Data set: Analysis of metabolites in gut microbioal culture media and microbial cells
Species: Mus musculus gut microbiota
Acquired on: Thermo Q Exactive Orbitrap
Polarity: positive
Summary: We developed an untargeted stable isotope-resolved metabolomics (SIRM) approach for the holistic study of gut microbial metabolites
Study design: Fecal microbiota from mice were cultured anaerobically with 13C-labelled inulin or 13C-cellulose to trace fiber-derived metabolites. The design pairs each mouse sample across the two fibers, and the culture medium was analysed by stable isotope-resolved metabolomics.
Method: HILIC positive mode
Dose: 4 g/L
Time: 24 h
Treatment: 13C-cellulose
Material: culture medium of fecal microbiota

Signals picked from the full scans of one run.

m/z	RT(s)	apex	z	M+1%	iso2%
276.0981	375	6.7e5	-	-	-
162.0702	375	6.5e5	-	-	-
274.1391	375	6.4e5	-	-	-
246.1331	375	6.3e5	-	-	-
361.9844	375	6.3e5	-	-	-
174.0759	375	6.2e5	-	-	-
344.1261	375	6.1e5	-	-	-
433.2283	375	6.1e5	-	-	-
315.9794	375	6.0e5	-	-	-
133.1246	375	5.9e5	-	-	-
339.1654	375	5.9e5	-	-	-
482.1071	375	5.7e5	-	-	-
251.1136	375	5.5e5	-	-	-
239.1021	375	5.2e5	-	-	-
321.1106	375	5.1e5	-	-	-
243.0974	375	5.1e5	-	-	-
226.1071	375	4.9e5	-	-	-
102.0375	376	5.1e6	-	-	-
102.0553	376	3.3e6	-	-	-
164.0374	376	2.1e6	-	-	-
118.0323	376	1.9e6	-	-	-
234.0968	376	1.9e6	-	-	-
117.0483	376	1.7e6	-	-	-
194.0480	376	1.7e6	-	-	-
160.0426	376	1.4e6	-	-	-
253.1290	376	1.3e6	-	-	-
190.1071	376	1.2e6	-	-	-
330.1651	376	1.2e6	-	-	-
158.0446	376	1.0e6	-	-	-
61.0114	376	1.0e6	-	-	-
156.0766	376	9.9e5	-	-	-
201.1231	376	9.2e5	-	-	-
327.1655	376	8.9e5	-	-	-
226.1183	376	8.2e5	-	-	-
87.0268	376	8.1e5	-	-	-
170.0922	376	7.6e5	-	-	-
88.0762	376	7.3e5	-	-	-
177.0690	376	5.9e5	-	-	-
211.1187	376	5.7e5	-	-	-
253.1179	376	5.6e5	-	-	-
